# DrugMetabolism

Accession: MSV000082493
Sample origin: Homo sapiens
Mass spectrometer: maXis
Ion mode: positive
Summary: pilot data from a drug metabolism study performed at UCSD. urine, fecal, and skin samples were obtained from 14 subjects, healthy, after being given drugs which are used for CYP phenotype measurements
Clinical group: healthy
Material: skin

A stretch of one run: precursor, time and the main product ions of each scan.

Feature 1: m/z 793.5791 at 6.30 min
<pre>
108.0865 | 31,
117.0877 | 38,
137.1059 | 36,
157.1020 | 30,
157.1206 | 27,
166.1266 | 38,
175.1308 | 100,
195.1434 | 25,
233.1768 | 40,
262.1936 | 60,
291.2204 | 37,
291.7218 | 26,
445.3104 | 36,
476.3773 | 29,
489.3376 | 31,
775.5288 | 52,
789.5457 | 43,
791.5531 | 31
</pre>

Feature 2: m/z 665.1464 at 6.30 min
<pre>
99.0712 | 22,
109.0840 | 19,
115.0710 | 46,
117.0883 | 58,
137.1055 | 47,
175.1321 | 100,
279.0671 | 20,
323.0855 | 26,
325.1997 | 50,
357.2559 | 56,
365.1368 | 46,
401.2879 | 22,
551.3229 | 35,
607.3886 | 47,
608.4012 | 19,
662.4607 | 32,
663.4690 | 81,
663.5270 | 47
</pre>

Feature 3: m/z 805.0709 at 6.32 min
<pre>
115.0712 | 32,
117.0878 | 78,
175.1296 | 30,
185.1095 | 45,
186.1220 | 68,
214.1363 | 37,
215.1458 | 58,
233.1776 | 27,
243.1577 | 36,
244.1653 | 69,
273.1853 | 100,
302.2080 | 48,
331.2233 | 35,
389.2478 | 34,
447.2939 | 42,
505.3319 | 28,
621.4119 | 35,
679.4595 | 40
</pre>

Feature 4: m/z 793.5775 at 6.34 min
<pre>
99.0773 | 22,
101.0912 | 14,
108.0825 | 40,
115.0717 | 34,
117.0879 | 63,
137.1046 | 41,
166.1257 | 39,
175.1308 | 100,
195.1488 | 21,
204.1530 | 40,
233.1750 | 90,
262.1954 | 41,
291.2153 | 48,
291.7203 | 20,
320.2379 | 18,
349.2616 | 21,
425.3080 | 17,
445.3141 | 12
</pre>

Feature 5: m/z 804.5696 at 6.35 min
<pre>
99.0758 | 45,
101.0917 | 41,
117.0876 | 99,
175.1294 | 64,
185.1136 | 44,
186.1223 | 100,
215.1440 | 83,
233.1732 | 50,
244.1656 | 67,
273.1868 | 78,
302.2080 | 79,
389.2506 | 53,
447.2934 | 73,
505.3314 | 72,
563.3785 | 43,
737.5018 | 43,
795.5411 | 41,
801.0380 | 43
</pre>

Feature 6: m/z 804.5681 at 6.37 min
<pre>
99.0767 | 35,
101.0922 | 30,
117.0882 | 71,
175.1318 | 51,
186.1224 | 88,
214.1366 | 29,
215.1438 | 100,
233.1738 | 42,
244.1657 | 74,
273.1860 | 69,
302.2061 | 52,
331.2284 | 41,
447.2945 | 40,
505.3358 | 35,
563.3751 | 35,
621.4160 | 38,
800.5336 | 34,
801.0399 | 40
</pre>

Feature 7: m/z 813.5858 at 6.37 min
<pre>
115.0693 | 20,
157.1155 | 25,
186.1183 | 20,
273.1790 | 22,
331.2342 | 24,
389.2592 | 27,
505.3669 | 27,
563.3711 | 26,
621.4149 | 38,
652.5847 | 35,
653.5906 | 26,
677.4463 | 27,
679.4579 | 30,
795.5378 | 49,
805.0816 | 20,
811.5247 | 100,
811.6288 | 39,
813.5862 | 84
</pre>

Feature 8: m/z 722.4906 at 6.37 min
<pre>
87.0395 | 7,
99.0763 | 9,
108.0825 | 11,
117.0873 | 9,
137.1024 | 7,
175.1327 | 21,
233.1689 | 6,
439.2002 | 12,
495.2644 | 25,
551.3300 | 26,
552.3280 | 7,
607.3914 | 39,
608.3928 | 24,
663.4535 | 100,
664.4594 | 59,
665.4614 | 10,
685.4340 | 22,
686.4395 | 7
</pre>

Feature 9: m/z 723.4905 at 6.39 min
<pre>
117.0881 | 8,
175.1298 | 6,
233.1750 | 5,
291.2191 | 5,
383.1403 | 5,
439.2063 | 5,
495.2668 | 25,
496.2726 | 9,
551.3288 | 29,
552.3301 | 9,
607.3916 | 41,
608.3946 | 18,
609.3947 | 8,
663.4540 | 100,
664.4590 | 54,
665.4592 | 16,
685.4359 | 30,
686.4411 | 7
</pre>

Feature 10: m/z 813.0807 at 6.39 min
<pre>
117.0878 | 44,
186.1194 | 46,
233.1739 | 35,
244.1625 | 42,
291.2148 | 43,
302.1992 | 45,
389.2611 | 35,
447.2903 | 36,
504.3252 | 38,
505.3311 | 54,
564.3781 | 40,
634.5692 | 50,
652.5905 | 50,
653.5864 | 67,
737.5064 | 43,
809.5722 | 45,
811.5166 | 45,
813.0854 | 100
</pre>

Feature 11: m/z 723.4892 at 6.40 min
<pre>
117.0861 | 8,
137.1040 | 4,
233.1745 | 5,
383.1417 | 3,
439.2077 | 7,
440.2089 | 3,
495.2664 | 21,
496.2704 | 6,
551.3283 | 31,
552.3281 | 10,
607.3901 | 42,
608.3925 | 13,
609.3916 | 3,
663.4540 | 100,
664.4564 | 42,
665.4617 | 10,
685.4362 | 24,
686.4368 | 8
</pre>

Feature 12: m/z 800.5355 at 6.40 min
<pre>
115.0705 | 27,
117.0882 | 47,
157.1017 | 28,
175.1302 | 32,
186.1215 | 44,
215.1447 | 54,
233.1724 | 27,
244.1651 | 41,
273.1873 | 40,
389.2491 | 30,
447.2914 | 36,
505.3387 | 25,
563.3762 | 44,
679.4565 | 27,
737.5041 | 25,
797.5126 | 100,
798.5222 | 62,
800.5366 | 90
</pre>

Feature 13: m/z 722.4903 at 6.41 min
<pre>
117.0857 | 6,
137.1039 | 3,
175.1309 | 7,
291.2171 | 3,
383.1441 | 4,
439.2025 | 9,
440.2073 | 5,
495.2681 | 21,
496.2709 | 6,
551.3287 | 36,
552.3340 | 14,
607.3923 | 50,
608.3953 | 19,
663.4529 | 100,
664.4587 | 52,
665.4598 | 11,
685.4380 | 16,
686.4392 | 6
</pre>

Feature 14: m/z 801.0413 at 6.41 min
<pre>
99.0760 | 28,
117.0871 | 32,
157.1178 | 22,
175.1332 | 28,
186.1229 | 46,
215.1433 | 42,
244.1667 | 42,
273.1865 | 32,
302.2080 | 35,
389.2557 | 29,
447.2935 | 37,
505.3355 | 26,
621.4232 | 30,
679.4543 | 21,
797.5125 | 96,
798.5199 | 46,
799.5233 | 32,
801.0381 | 100
</pre>

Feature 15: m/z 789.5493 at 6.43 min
<pre>
87.0378 | 42,
99.0766 | 29,
101.0897 | 21,
108.0818 | 35,
115.0700 | 36,
117.0888 | 51,
124.0840 | 18,
125.0777 | 17,
137.1016 | 34,
157.1182 | 25,
166.1259 | 50,
175.1310 | 98,
195.1487 | 27,
204.1534 | 24,
233.1729 | 100,
262.1945 | 29,
291.2160 | 28,
663.4582 | 21
</pre>

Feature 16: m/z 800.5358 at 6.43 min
<pre>
115.0737 | 14,
117.0872 | 31,
157.1012 | 14,
175.1318 | 26,
186.1222 | 33,
215.1421 | 17,
233.1750 | 17,
244.1649 | 26,
273.1873 | 18,
389.2550 | 18,
447.2933 | 15,
505.3367 | 16,
563.3776 | 13,
621.4172 | 20,
679.4618 | 13,
797.5151 | 100,
798.5169 | 45,
800.5339 | 74
</pre>

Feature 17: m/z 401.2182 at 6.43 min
<pre>
105.0318 | 18,
147.1120 | 15,
199.0392 | 10,
325.2016 | 7,
336.9895 | 9,
348.0144 | 9,
352.6785 | 100,
353.1888 | 21,
353.6748 | 55,
354.1782 | 21,
357.9979 | 14,
368.0054 | 9,
389.7105 | 27,
390.7091 | 11,
391.2109 | 9,
399.2046 | 12,
399.3086 | 54,
399.4800 | 10
</pre>

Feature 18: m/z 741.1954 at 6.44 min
<pre>
117.0876 | 24,
166.1282 | 23,
175.1321 | 53,
186.1245 | 24,
233.1701 | 21,
240.0927 | 22,
299.0617 | 100,
300.0589 | 41,
301.0600 | 21,
355.0669 | 34,
359.0263 | 48,
360.0229 | 25,
429.0898 | 62,
430.0940 | 23,
503.1114 | 45,
737.5056 | 28,
737.5433 | 32,
739.5823 | 25
</pre>

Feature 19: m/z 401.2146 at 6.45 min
<pre>
87.0464 | 8,
163.0679 | 13,
192.1451 | 11,
208.0301 | 8,
217.0925 | 9,
271.1000 | 10,
278.0864 | 10,
325.1115 | 8,
328.0351 | 8,
343.0385 | 11,
352.6771 | 100,
353.1824 | 43,
353.6782 | 33,
354.1791 | 21,
358.9995 | 11,
360.6923 | 9,
367.9999 | 11,
399.3091 | 61
</pre>

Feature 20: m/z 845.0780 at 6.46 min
<pre>
183.1216 | 4,
215.1571 | 4,
233.1945 | 4,
265.1798 | 3,
299.0612 | 3,
323.0862 | 4,
411.1410 | 7,
445.3029 | 4,
445.9978 | 3,
504.7570 | 3,
841.2859 | 5,
841.5414 | 100,
841.9171 | 18,
842.2568 | 12,
842.5482 | 45,
843.4638 | 3,
843.5629 | 16,
845.0897 | 34
</pre>

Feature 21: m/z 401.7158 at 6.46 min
<pre>
117.9542 | 9,
119.9525 | 17,
149.0330 | 11,
163.0734 | 41,
214.9725 | 13,
262.0576 | 9,
307.9691 | 10,
327.9329 | 9,
330.6876 | 10,
337.9808 | 10,
339.9818 | 11,
346.6625 | 10,
352.6768 | 100,
353.1767 | 14,
353.6808 | 22,
354.1766 | 15,
378.0078 | 17,
399.3065 | 52
</pre>

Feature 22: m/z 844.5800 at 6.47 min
<pre>
157.0865 | 3,
175.1295 | 4,
251.1928 | 4,
262.1970 | 3,
357.2600 | 4,
367.1099 | 4,
505.3306 | 4,
531.4036 | 4,
737.5021 | 5,
820.0793 | 4,
841.5417 | 100,
841.9174 | 20,
842.1000 | 12,
842.2446 | 19,
842.5428 | 50,
842.9456 | 5,
843.0661 | 6,
844.5823 | 72
</pre>

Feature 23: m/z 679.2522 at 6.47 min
<pre>
117.0894 | 3,
186.1255 | 4,
199.1717 | 3,
337.1063 | 47,
338.1100 | 10,
339.1065 | 5,
342.2200 | 4,
365.1370 | 100,
366.1390 | 27,
367.1424 | 3,
409.2718 | 7,
438.2940 | 4,
467.3012 | 3,
496.3331 | 3,
663.4559 | 5,
664.4580 | 3,
677.4609 | 5,
677.5023 | 5
</pre>

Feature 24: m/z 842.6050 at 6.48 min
<pre>
117.0882 | 100,
175.1293 | 47,
185.1169 | 35,
186.1297 | 34,
233.1779 | 67,
271.1356 | 33,
309.2177 | 36,
337.1052 | 41,
367.1082 | 76,
437.2445 | 33,
489.3405 | 60,
503.3137 | 42,
551.2895 | 38,
837.7456 | 34,
838.6071 | 36,
839.6312 | 58,
839.6738 | 41,
840.5813 | 32
</pre>

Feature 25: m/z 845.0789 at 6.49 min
<pre>
99.0754 | 4,
115.0731 | 4,
157.1017 | 4,
173.1129 | 4,
445.3175 | 7,
463.2430 | 3,
505.3273 | 4,
833.2123 | 4,
841.0876 | 3,
841.5481 | 58,
841.9205 | 15,
842.1102 | 8,
842.2384 | 6,
842.5486 | 27,
842.9204 | 6,
843.0940 | 4,
843.5706 | 59,
845.0839 | 100
</pre>

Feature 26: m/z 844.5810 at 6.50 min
<pre>
175.1347 | 2,
186.1208 | 2,
215.1415 | 2,
244.1653 | 2,
302.2082 | 3,
337.0966 | 2,
365.1328 | 2,
367.1174 | 2,
447.2919 | 2,
489.3372 | 3,
841.1016 | 2,
841.5439 | 26,
841.6637 | 2,
841.8983 | 5,
842.1039 | 5,
842.2520 | 7,
842.5492 | 17,
844.5789 | 100
</pre>

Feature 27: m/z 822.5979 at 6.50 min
<pre>
101.0927 | 18,
108.0825 | 49,
115.0718 | 43,
117.0873 | 60,
137.1043 | 31,
157.1184 | 23,
166.1267 | 31,
175.1306 | 100,
195.1481 | 27,
204.1506 | 23,
233.1737 | 76,
262.1975 | 13,
291.2202 | 39,
407.3022 | 15,
425.3173 | 15,
541.3953 | 17,
819.5610 | 16,
820.5654 | 16
</pre>

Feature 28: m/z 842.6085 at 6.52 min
<pre>
117.0854 | 82,
175.1314 | 60,
233.1728 | 69,
337.1046 | 58,
365.1412 | 66,
499.3311 | 99,
505.3289 | 86,
563.3737 | 77,
564.3724 | 64,
621.4059 | 65,
622.4104 | 100,
677.4391 | 60,
679.4661 | 80,
737.4989 | 89,
795.5421 | 82,
839.6249 | 92,
840.5784 | 59,
841.0875 | 82
</pre>

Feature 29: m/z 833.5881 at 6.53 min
<pre>
101.0925 | 58,
117.0877 | 57,
157.1207 | 37,
175.1304 | 50,
186.1221 | 97,
215.1436 | 100,
233.1744 | 37,
244.1648 | 80,
273.1849 | 77,
302.2075 | 56,
331.2289 | 49,
389.2521 | 39,
447.2953 | 44,
505.3338 | 47,
621.4209 | 47,
737.5044 | 36,
829.5560 | 42,
830.0596 | 80
</pre>

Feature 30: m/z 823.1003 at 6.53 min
<pre>
87.0398 | 25,
99.0752 | 24,
101.0915 | 28,
108.0819 | 47,
115.0733 | 24,
117.0873 | 89,
137.1032 | 42,
157.1197 | 34,
166.1260 | 49,
175.1323 | 88,
195.1476 | 29,
204.1529 | 52,
233.1745 | 100,
262.1952 | 49,
291.2177 | 53,
291.7198 | 21,
320.2372 | 26,
349.2611 | 33
</pre>

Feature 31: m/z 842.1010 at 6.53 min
<pre>
117.0876 | 39,
157.1023 | 23,
175.1280 | 42,
186.1225 | 41,
244.1660 | 37,
273.1854 | 50,
389.2504 | 40,
401.3030 | 27,
445.3145 | 26,
447.2880 | 53,
505.3369 | 45,
563.3823 | 43,
678.4415 | 25,
679.4642 | 31,
737.4991 | 33,
795.5605 | 25,
839.6620 | 32,
842.1021 | 100
</pre>

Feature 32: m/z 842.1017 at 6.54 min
<pre>
99.0761 | 14,
117.0899 | 14,
157.1167 | 11,
186.1219 | 10,
193.1178 | 10,
215.1456 | 29,
273.1879 | 17,
331.2295 | 10,
389.2591 | 10,
505.3431 | 16,
525.3608 | 12,
563.3853 | 11,
621.4165 | 10,
679.4576 | 17,
680.4579 | 14,
834.5968 | 10,
839.6512 | 12,
842.0975 | 100
</pre>

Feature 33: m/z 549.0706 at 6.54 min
<pre>
98.0632 | 15,
99.0758 | 19,
107.8670 | 13,
108.0807 | 100,
117.0880 | 78,
137.1015 | 44,
157.1200 | 32,
173.1150 | 19,
175.1318 | 60,
195.1471 | 19,
217.1035 | 17,
296.3303 | 13,
298.3464 | 17,
337.1042 | 16,
425.3048 | 14,
426.3234 | 15,
448.5491 | 13,
547.4102 | 17
</pre>

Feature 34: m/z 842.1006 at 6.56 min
<pre>
117.0903 | 14,
157.0997 | 22,
157.1228 | 25,
175.1317 | 12,
186.1308 | 22,
215.1414 | 14,
273.1922 | 15,
302.2153 | 11,
331.2269 | 19,
389.2610 | 24,
447.2917 | 11,
505.3331 | 15,
525.3632 | 12,
563.3719 | 14,
679.4658 | 11,
839.6612 | 11,
840.5922 | 13,
842.0993 | 100
</pre>

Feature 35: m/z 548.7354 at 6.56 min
<pre>
87.0391 | 39,
99.0764 | 22,
108.0828 | 89,
117.0877 | 100,
118.0897 | 15,
137.1063 | 32,
151.1034 | 15,
157.1218 | 16,
166.1263 | 62,
175.1287 | 72,
195.1483 | 26,
233.1724 | 32,
291.2152 | 21,
298.3476 | 28,
323.2785 | 12,
337.1042 | 26,
425.2937 | 13,
483.3485 | 17
</pre>

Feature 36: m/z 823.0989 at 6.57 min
<pre>
87.0392 | 21,
99.0767 | 28,
101.0919 | 22,
108.0822 | 30,
115.0724 | 29,
117.0872 | 72,
137.1034 | 39,
157.1186 | 26,
166.1251 | 35,
175.1310 | 100,
195.1468 | 21,
204.1526 | 50,
233.1743 | 88,
262.1972 | 48,
291.2174 | 38,
320.2385 | 18,
349.2599 | 18,
407.3034 | 14
</pre>

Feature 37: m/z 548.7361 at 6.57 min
<pre>
81.0650 | 12,
87.0421 | 19,
99.0740 | 17,
101.0919 | 16,
108.0821 | 85,
115.0707 | 26,
117.0888 | 100,
137.1040 | 41,
166.1277 | 12,
175.1321 | 18,
176.1301 | 16,
204.1537 | 15,
233.1641 | 13,
234.1764 | 11,
261.1410 | 15,
291.2154 | 23,
349.2467 | 11,
367.2720 | 11
</pre>

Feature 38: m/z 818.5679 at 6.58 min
<pre>
87.0400 | 15,
99.0768 | 21,
101.0919 | 33,
108.0806 | 45,
115.0711 | 29,
117.0873 | 88,
137.1033 | 21,
157.1210 | 37,
159.1353 | 17,
166.1255 | 40,
175.1315 | 100,
195.1465 | 21,
204.1534 | 35,
233.1749 | 96,
262.1935 | 21,
291.2141 | 43,
349.2628 | 27,
407.3045 | 18
</pre>

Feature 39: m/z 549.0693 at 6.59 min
<pre>
87.0472 | 10,
100.0750 | 13,
108.0827 | 49,
115.0732 | 26,
117.0540 | 11,
117.0873 | 100,
118.0914 | 12,
137.1030 | 40,
157.1197 | 17,
166.1299 | 14,
175.1333 | 53,
177.1945 | 21,
233.1702 | 16,
251.1858 | 11,
262.2520 | 12,
291.2047 | 14,
337.1136 | 32,
425.3137 | 18
</pre>

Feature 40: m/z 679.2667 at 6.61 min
<pre>
123.0800 | 2,
163.1051 | 2,
175.1329 | 3,
215.1471 | 2,
232.1069 | 2,
261.1574 | 3,
337.1054 | 58,
338.1100 | 17,
339.1142 | 3,
365.1369 | 100,
366.1404 | 22,
409.2698 | 2,
418.2870 | 2,
661.4484 | 2,
663.4326 | 3,
664.6284 | 2,
675.4853 | 3,
677.5283 | 2
</pre>

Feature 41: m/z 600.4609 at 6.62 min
<pre>
139.1070 | 10,
157.1040 | 8,
176.0666 | 8,
263.9601 | 7,
273.2369 | 7,
283.1519 | 8,
312.2973 | 13,
317.1735 | 32,
318.1780 | 9,
337.1051 | 9,
397.2273 | 7,
411.3620 | 100,
412.3651 | 44,
413.3818 | 11,
579.6339 | 8,
597.4678 | 25,
598.3726 | 9,
598.4147 | 7
</pre>

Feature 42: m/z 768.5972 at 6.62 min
<pre>
99.0792 | 34,
105.0666 | 23,
117.0878 | 28,
151.0622 | 26,
171.0975 | 26,
173.1151 | 33,
186.1214 | 26,
215.1463 | 22,
244.1662 | 34,
291.2151 | 42,
313.1960 | 27,
337.1075 | 45,
474.8033 | 24,
751.6130 | 26,
764.5289 | 40,
764.8345 | 33,
765.1901 | 100,
765.5729 | 47
</pre>

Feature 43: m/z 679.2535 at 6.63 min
<pre>
177.1708 | 2,
323.0854 | 2,
335.7930 | 2,
337.1037 | 47,
338.1115 | 8,
339.1003 | 4,
365.1360 | 100,
366.1381 | 26,
367.1493 | 2,
495.2708 | 3,
662.6641 | 3,
676.5248 | 3,
677.4466 | 3
</pre>

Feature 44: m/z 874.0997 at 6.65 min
<pre>
108.0823 | 6,
117.0892 | 7,
186.1223 | 9,
206.1382 | 5,
311.8443 | 7,
409.3010 | 5,
537.4646 | 7,
551.5297 | 8,
610.3047 | 5,
751.7342 | 6,
796.5478 | 6,
844.5798 | 8,
870.6086 | 8,
871.1575 | 9,
871.6000 | 9,
872.0949 | 10,
872.5886 | 51,
874.1070 | 100
</pre>

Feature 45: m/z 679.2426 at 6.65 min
<pre>
108.0826 | 3,
175.1283 | 2,
337.1049 | 47,
338.1135 | 11,
365.0846 | 3,
365.1360 | 100,
366.1060 | 3,
366.1411 | 25,
677.4785 | 3
</pre>

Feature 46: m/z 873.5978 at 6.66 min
<pre>
101.0925 | 4,
175.1328 | 6,
215.1491 | 6,
217.1033 | 3,
233.1750 | 3,
264.1748 | 3,
273.1825 | 3,
447.2954 | 4,
778.7938 | 3,
836.3931 | 3,
853.5799 | 4,
869.5449 | 4,
870.6202 | 4,
871.1221 | 9,
871.5070 | 4,
871.6145 | 8,
872.0806 | 5,
873.5978 | 100
</pre>

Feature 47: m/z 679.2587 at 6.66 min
<pre>
108.0821 | 3,
117.0875 | 2,
188.0999 | 2,
217.1150 | 2,
243.1050 | 2,
273.1852 | 2,
337.1052 | 57,
338.1085 | 25,
365.1370 | 100,
366.1391 | 31,
367.1375 | 6,
661.3919 | 2,
677.5533 | 3
</pre>

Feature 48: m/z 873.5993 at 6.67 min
<pre>
99.0768 | 1,
175.1326 | 2,
186.1233 | 2,
217.1030 | 2,
233.1725 | 3,
251.1824 | 1,
447.7042 | 1,
448.3006 | 2,
563.3842 | 2,
679.4596 | 1,
833.4360 | 1,
870.6133 | 4,
871.1265 | 6,
871.5579 | 1,
871.6316 | 10,
871.7146 | 2,
872.0782 | 3,
873.6003 | 100
</pre>

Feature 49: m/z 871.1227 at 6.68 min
<pre>
99.0768 | 25,
115.0658 | 29,
186.1211 | 34,
215.1466 | 32,
244.1571 | 36,
302.2088 | 33,
389.2544 | 31,
445.2405 | 22,
447.2918 | 29,
580.3942 | 27,
679.4551 | 33,
735.4803 | 32,
737.4951 | 28,
842.2529 | 25,
865.8111 | 24,
868.6676 | 36,
869.6208 | 33,
871.1345 | 100
</pre>

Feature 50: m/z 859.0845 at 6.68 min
<pre>
87.0374 | 28,
99.0739 | 28,
115.0747 | 24,
117.0884 | 80,
175.1286 | 37,
186.1228 | 100,
214.1364 | 40,
215.1438 | 33,
273.1858 | 75,
302.2045 | 39,
563.3746 | 38,
621.4230 | 37,
679.4572 | 33,
737.5024 | 34,
855.5495 | 35,
855.6412 | 32,
856.5568 | 38,
857.5619 | 24
</pre>

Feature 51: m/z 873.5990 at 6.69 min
<pre>
157.1193 | 1,
186.1218 | 2,
206.1389 | 2,
235.1584 | 1,
273.1855 | 1,
284.7065 | 1,
445.2646 | 1,
505.3494 | 1,
563.3825 | 1,
621.4159 | 2,
679.4644 | 2,
737.4952 | 1,
862.6135 | 1,
869.6370 | 1,
870.6048 | 2,
871.1256 | 7,
871.6291 | 8,
873.6014 | 100
</pre>

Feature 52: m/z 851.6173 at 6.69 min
<pre>
87.0389 | 13,
99.0773 | 11,
101.0923 | 12,
108.0813 | 23,
115.0709 | 35,
117.0875 | 35,
137.1038 | 14,
157.1179 | 28,
159.1373 | 15,
166.1264 | 13,
173.1145 | 13,
175.1317 | 100,
204.1539 | 41,
233.1735 | 56,
262.1974 | 19,
291.2165 | 40,
320.2331 | 13,
367.2696 | 11
</pre>

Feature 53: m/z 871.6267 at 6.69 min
<pre>
115.0731 | 37,
186.1211 | 59,
231.1532 | 35,
301.7041 | 37,
317.8854 | 37,
360.2531 | 64,
388.2636 | 35,
430.2482 | 40,
447.3236 | 37,
505.3512 | 60,
563.3788 | 100,
621.4151 | 65,
680.4241 | 47,
737.4926 | 71,
738.5103 | 38,
869.6165 | 55,
870.1143 | 70,
871.6283 | 84
</pre>

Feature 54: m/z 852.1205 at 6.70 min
<pre>
99.0741 | 23,
101.0922 | 31,
108.0810 | 21,
115.0711 | 31,
117.0878 | 60,
137.1039 | 26,
157.1200 | 29,
159.1330 | 14,
166.1281 | 21,
175.1302 | 100,
195.1475 | 21,
204.1526 | 39,
224.1687 | 14,
233.1742 | 75,
262.1956 | 42,
291.2179 | 39,
320.2414 | 14,
425.3104 | 18
</pre>

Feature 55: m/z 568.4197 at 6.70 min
<pre>
108.0823 | 100,
115.0715 | 16,
117.0877 | 92,
137.1037 | 24,
157.1198 | 20,
166.1236 | 12,
175.1282 | 27,
233.1749 | 31,
251.0446 | 15,
282.2750 | 23,
291.2156 | 22,
349.2597 | 11,
367.2617 | 23,
379.9754 | 12,
425.3007 | 11,
565.4582 | 14,
565.5646 | 12,
566.5693 | 12
</pre>

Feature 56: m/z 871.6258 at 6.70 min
<pre>
99.0750 | 15,
117.0824 | 16,
175.1346 | 16,
235.1578 | 21,
273.1924 | 28,
302.2061 | 26,
313.1976 | 20,
389.2493 | 28,
447.2902 | 19,
561.3604 | 16,
621.4224 | 21,
622.4288 | 19,
680.4774 | 15,
737.4930 | 54,
868.2941 | 17,
869.1534 | 28,
870.1210 | 28,
871.6226 | 100
</pre>

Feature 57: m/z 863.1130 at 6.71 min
<pre>
117.0868 | 62,
157.1200 | 40,
175.1306 | 53,
186.1216 | 100,
215.1455 | 64,
244.1667 | 97,
273.1870 | 75,
302.2090 | 51,
360.2502 | 37,
389.2641 | 45,
447.2950 | 45,
563.3790 | 40,
621.4208 | 51,
679.4602 | 45,
737.5022 | 46,
795.5436 | 46,
859.0753 | 65,
859.5826 | 44
</pre>

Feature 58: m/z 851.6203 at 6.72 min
<pre>
87.0405 | 27,
99.0766 | 25,
101.0911 | 32,
108.0813 | 59,
115.0724 | 24,
117.0878 | 67,
137.1035 | 30,
157.1192 | 29,
166.1257 | 20,
175.1309 | 65,
195.1514 | 16,
204.1546 | 39,
233.1740 | 100,
262.1962 | 49,
291.2146 | 23,
320.2352 | 17,
349.2631 | 29,
367.2752 | 23
</pre>

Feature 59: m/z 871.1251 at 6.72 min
<pre>
81.0252 | 14,
99.0754 | 17,
115.0725 | 20,
117.0865 | 25,
175.1313 | 33,
186.1198 | 43,
215.1434 | 26,
264.1827 | 16,
273.1913 | 17,
302.2110 | 31,
563.3760 | 34,
679.4510 | 28,
737.5045 | 35,
853.5770 | 27,
854.5779 | 18,
863.1052 | 16,
869.1577 | 15,
871.1224 | 100
</pre>

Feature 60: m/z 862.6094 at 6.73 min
<pre>
99.0759 | 45,
101.0919 | 42,
115.0712 | 39,
117.0879 | 75,
157.1199 | 61,
175.1296 | 56,
186.1227 | 86,
215.1445 | 100,
233.1724 | 49,
244.1654 | 87,
273.1868 | 93,
302.2086 | 64,
331.2314 | 53,
389.2566 | 52,
621.4235 | 46,
737.5035 | 42,
858.5795 | 63,
859.0853 | 99
</pre>

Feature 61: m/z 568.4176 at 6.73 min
<pre>
87.0369 | 34,
101.0911 | 17,
108.0832 | 42,
115.0733 | 30,
117.0871 | 41,
137.1026 | 41,
156.1802 | 10,
157.1188 | 16,
166.1236 | 13,
175.1292 | 64,
204.1550 | 14,
233.1814 | 54,
234.1785 | 12,
299.3088 | 10,
411.3659 | 100,
412.3608 | 13,
565.5001 | 11,
565.5651 | 11
</pre>

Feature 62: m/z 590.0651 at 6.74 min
<pre>
149.0587 | 6,
185.0795 | 6,
193.7714 | 8,
203.0966 | 7,
232.1169 | 15,
261.1343 | 14,
263.2335 | 6,
307.1064 | 8,
310.3080 | 6,
319.1834 | 11,
337.1077 | 6,
357.1966 | 7,
473.2846 | 8,
483.2298 | 6,
559.0201 | 7,
587.0505 | 10,
588.4562 | 6,
590.0662 | 100
</pre>

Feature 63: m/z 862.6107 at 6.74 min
<pre>
117.0877 | 59,
175.1320 | 50,
186.1219 | 67,
215.1448 | 68,
233.1744 | 43,
244.1652 | 62,
273.1861 | 100,
302.2085 | 61,
302.7109 | 48,
389.2572 | 44,
447.2947 | 46,
505.3386 | 51,
563.3755 | 39,
621.4180 | 48,
679.4536 | 49,
858.5769 | 57,
859.0821 | 65,
859.5828 | 43
</pre>

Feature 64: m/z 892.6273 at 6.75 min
<pre>
117.0878 | 32,
157.1023 | 33,
157.1176 | 23,
159.1370 | 33,
186.1241 | 46,
215.1440 | 42,
233.1748 | 54,
244.1633 | 58,
273.1819 | 41,
291.2189 | 29,
302.2114 | 38,
389.2585 | 37,
505.3278 | 34,
505.3540 | 30,
563.3777 | 33,
737.5082 | 38,
889.6586 | 100,
890.6592 | 58
</pre>

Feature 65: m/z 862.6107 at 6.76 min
<pre>
99.0763 | 45,
117.0867 | 56,
175.1313 | 61,
186.1237 | 85,
215.1440 | 81,
233.1742 | 47,
244.1651 | 100,
273.1869 | 90,
302.2076 | 76,
331.2204 | 38,
447.2972 | 38,
505.3370 | 42,
563.3741 | 35,
621.4171 | 47,
679.4583 | 39,
737.4999 | 44,
858.5768 | 37,
859.0784 | 40
</pre>

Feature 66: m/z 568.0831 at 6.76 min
<pre>
79.0615 | 11,
87.0385 | 17,
99.0794 | 8,
108.0807 | 47,
115.0686 | 20,
117.0872 | 61,
118.0901 | 11,
137.1052 | 31,
157.1205 | 14,
166.1222 | 15,
175.1309 | 100,
204.1495 | 17,
233.1749 | 41,
251.1884 | 9,
291.2195 | 9,
349.2651 | 10,
411.3589 | 54,
412.3641 | 12
</pre>

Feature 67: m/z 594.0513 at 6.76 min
<pre>
233.1077 | 10,
247.0536 | 21,
337.1017 | 14,
347.1639 | 10,
369.1391 | 10,
389.2431 | 11,
447.2906 | 19,
505.3317 | 16,
539.2686 | 11,
575.4873 | 11,
590.4023 | 86,
590.7328 | 100,
591.0596 | 30,
591.3930 | 48,
591.7397 | 19,
592.0668 | 14,
592.4092 | 21,
594.0518 | 24
</pre>

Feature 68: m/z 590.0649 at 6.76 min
<pre>
108.0792 | 7,
117.0903 | 9,
174.0730 | 16,
175.0909 | 6,
193.7692 | 17,
232.1151 | 19,
233.1116 | 14,
249.0619 | 6,
261.1320 | 15,
288.9704 | 6,
310.3111 | 6,
328.1795 | 10,
445.2712 | 6,
447.2902 | 8,
463.3372 | 6,
587.2825 | 7,
588.5522 | 6,
590.0648 | 100
</pre>

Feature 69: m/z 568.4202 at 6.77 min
<pre>
87.0374 | 17,
99.0748 | 11,
108.0806 | 45,
115.0714 | 11,
117.0872 | 100,
135.1013 | 8,
137.1055 | 18,
157.1203 | 15,
166.1239 | 14,
175.1302 | 57,
231.1594 | 6,
233.1693 | 19,
282.2810 | 9,
291.2133 | 17,
310.3062 | 6,
337.1070 | 7,
411.3593 | 11,
565.5634 | 13
</pre>

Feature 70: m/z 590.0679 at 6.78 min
<pre>
101.0914 | 12,
175.0645 | 6,
175.1322 | 6,
193.7730 | 10,
194.7801 | 6,
204.0898 | 7,
206.1410 | 5,
232.1111 | 9,
261.1370 | 9,
291.1490 | 7,
319.1577 | 8,
327.1656 | 6,
359.1655 | 6,
371.2471 | 7,
481.2347 | 8,
493.7811 | 6,
559.0233 | 7,
590.0640 | 100
</pre>

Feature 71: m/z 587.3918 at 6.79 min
<pre>
115.0769 | 17,
117.0828 | 19,
155.0770 | 32,
174.0702 | 31,
193.7709 | 25,
194.1033 | 22,
217.1039 | 24,
231.1272 | 24,
247.9655 | 19,
291.1469 | 27,
295.0620 | 17,
320.1832 | 19,
329.1801 | 22,
425.1921 | 18,
475.9908 | 27,
558.0145 | 100,
585.2914 | 19,
585.4107 | 21
</pre>

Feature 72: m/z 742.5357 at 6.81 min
<pre>
79.0612 | 17,
99.0757 | 40,
101.0924 | 25,
108.0817 | 16,
115.0734 | 21,
117.0864 | 100,
137.1017 | 17,
166.1283 | 20,
175.1304 | 52,
176.1327 | 14,
204.1577 | 14,
233.1754 | 37,
236.0670 | 13,
262.1928 | 21,
435.2971 | 13,
541.3850 | 25,
739.6049 | 44,
740.6185 | 25
</pre>

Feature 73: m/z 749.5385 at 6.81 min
<pre>
99.0730 | 25,
115.0702 | 52,
117.0880 | 58,
137.1040 | 73,
166.1282 | 74,
175.1318 | 100,
186.1216 | 30,
195.1467 | 75,
215.1501 | 43,
227.2020 | 28,
233.1788 | 33,
235.1582 | 35,
273.1866 | 26,
369.2634 | 28,
447.2959 | 30,
601.4212 | 26,
731.5025 | 33,
737.5087 | 33
</pre>

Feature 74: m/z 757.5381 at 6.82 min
<pre>
101.0938 | 26,
175.1323 | 26,
186.1249 | 22,
305.8719 | 23,
389.2561 | 21,
402.9457 | 23,
409.2654 | 64,
438.2935 | 19,
438.7820 | 19,
447.3193 | 17,
496.8290 | 24,
525.3497 | 24,
526.3845 | 18,
612.9150 | 18,
753.4871 | 57,
754.4911 | 100,
755.4800 | 20,
755.5656 | 26
</pre>
